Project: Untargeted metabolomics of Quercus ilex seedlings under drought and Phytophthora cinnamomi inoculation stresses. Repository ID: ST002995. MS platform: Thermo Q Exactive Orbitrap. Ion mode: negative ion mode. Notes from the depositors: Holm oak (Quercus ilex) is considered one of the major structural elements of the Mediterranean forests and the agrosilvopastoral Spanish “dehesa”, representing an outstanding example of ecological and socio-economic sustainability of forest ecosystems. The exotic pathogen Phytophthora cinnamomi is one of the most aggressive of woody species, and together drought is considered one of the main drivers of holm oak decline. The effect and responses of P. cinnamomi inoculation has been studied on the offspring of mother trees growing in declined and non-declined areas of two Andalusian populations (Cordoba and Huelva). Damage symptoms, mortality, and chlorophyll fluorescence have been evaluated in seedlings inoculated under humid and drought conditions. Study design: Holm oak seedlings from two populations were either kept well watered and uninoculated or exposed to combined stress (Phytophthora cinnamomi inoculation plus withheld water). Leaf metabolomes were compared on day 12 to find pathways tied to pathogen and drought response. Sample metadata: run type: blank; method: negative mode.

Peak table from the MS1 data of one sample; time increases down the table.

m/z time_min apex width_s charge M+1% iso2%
297.243 10.78 2.8e5 2 - - -
142.929 10.79 2.8e5 44 - - -
277.184 10.79 3.0e5 4 - - -
112.981 10.80 2.3e6 4 - - -
582.918 10.81 2.1e5 16 - - -
131.944 10.81 1.7e6 1 - - -
470.882 10.82 1.8e5 13 - - -
461.269 10.82 1.7e5 1 - - -
489.214 10.84 2.1e5 3 - - -
421.226 10.84 1.4e6 3 1 24 -
112.419 10.84 1.0e6 4 - - -
466.873 10.84 1.8e5 8 - - -
113.557 10.85 7.4e5 3 - - -
349.241 10.85 1.7e5 7 - - -
131.944 10.85 2.0e6 3 - - -
102.932 10.85 1.2e6 111 - - -
578.868 10.85 2.5e5 108 - - -
475.175 10.85 2.0e5 8 - - -
199.931 10.85 1.6e5 7 - - -
533.227 10.86 2.2e5 3 - - -
112.418 10.86 7.4e5 2 - - -
145.923 10.86 5.3e5 103 - - -
112.404 10.86 1.7e5 8 - - -
132.942 10.87 5.7e5 167 - - -
407.187 10.87 4.7e5 8 1 21 -
481.332 10.87 2.1e5 2 - - -
113.557 10.88 1.0e6 9 - - -
436.877 10.88 2.0e5 69 - - -
180.059 10.88 1.6e5 41 - - -
91.004 10.89 3.0e6 10 - - -
465.214 10.89 3.5e5 3 - - -
397.226 10.89 2.3e6 3 1 21 -
584.562 10.89 1.8e5 2 - - -
131.944 10.90 2.1e6 5 1 10 -
619.882 10.90 1.8e5 9 - - -
112.989 10.92 1.9e6 12 - - -
112.418 10.92 5.4e5 2 - - -
752.849 10.92 1.7e5 15 - - -
299.259 10.93 5.3e5 3 - - -
523.237 10.93 2.9e5 3 - - -
409.244 10.93 1.5e5 2 - - -
455.250 10.94 1.5e6 3 1 26 -
113.153 10.95 1.9e5 3 - - -
112.996 10.95 3.2e5 4 - - -
112.946 10.96 3.1e5 7 - - -
572.851 10.96 1.5e5 20 - - -
441.253 10.97 1.1e6 4 1 19 -
96.971 10.97 2.0e5 10 - - -
596.934 10.97 1.6e5 13 - - -
112.982 10.97 2.3e6 5 - - -
291.200 10.97 3.3e5 6 - - -
701.844 10.97 1.9e5 4 - - -
509.240 10.97 1.7e5 4 - - -
277.184 10.98 2.4e5 4 - - -
248.973 10.98 2.0e5 3 - - -
136.983 10.98 1.8e5 42 - - -
803.825 10.98 1.5e5 4 - - -
112.982 10.99 2.6e6 6 - - -
91.004 10.99 2.7e6 2 - - -
403.264 10.99 5.5e5 2 1 30 -
355.322 10.99 2.0e5 1 - - -
517.256 10.99 1.7e5 2 - - -
98.939 11.00 1.4e6 166 - - -
131.944 11.00 2.0e6 2 - - -
113.556 11.00 9.5e5 7 - - -
112.420 11.00 9.2e5 6 - - -
612.593 11.00 3.9e5 2 1 42 -
112.405 11.02 1.5e5 17 - - -
469.266 11.02 8.8e5 4 1 31 -
537.253 11.02 1.6e5 4 - - -
313.238 11.03 4.0e5 2 - - -
165.041 11.03 1.8e5 2 - - -
458.837 11.03 1.7e5 10 - - -
425.910 11.03 1.5e5 46 - - -
91.004 11.03 2.9e6 2 - - -
99.926 11.03 1.2e6 127 - - -
102.938 11.03 3.3e5 126 - - -
510.881 11.03 3.3e5 115 - - -
114.949 11.03 2.4e5 49 - - -
113.571 11.03 1.7e5 10 - - -
732.828 11.03 1.5e5 4 - - -
485.279 11.04 4.1e5 4 1 30 -
669.579 11.05 2.7e6 2 1 41 10
755.524 11.05 1.7e6 2 1 52 17
505.333 11.05 4.6e5 2 1 48 -
248.947 11.05 2.5e5 5 - - -
459.326 11.05 2.3e5 2 - - -
573.320 11.05 2.2e5 2 - - -
96.972 11.05 2.1e5 8 - - -
659.549 11.05 1.9e5 1 - - -
499.365 11.05 1.7e5 2 - - -
128.959 11.05 1.6e5 15 - - -
210.884 11.05 1.5e5 8 - - -
737.566 11.05 1.7e6 2 1 45 -
248.973 11.05 2.3e5 4 - - -
589.153 11.06 2.7e5 2 - - -
323.220 11.06 2.6e5 1 - - -
657.140 11.06 2.0e5 2 - - -
372.311 11.06 2.0e5 2 - - -
663.157 11.06 1.7e5 2 - - -
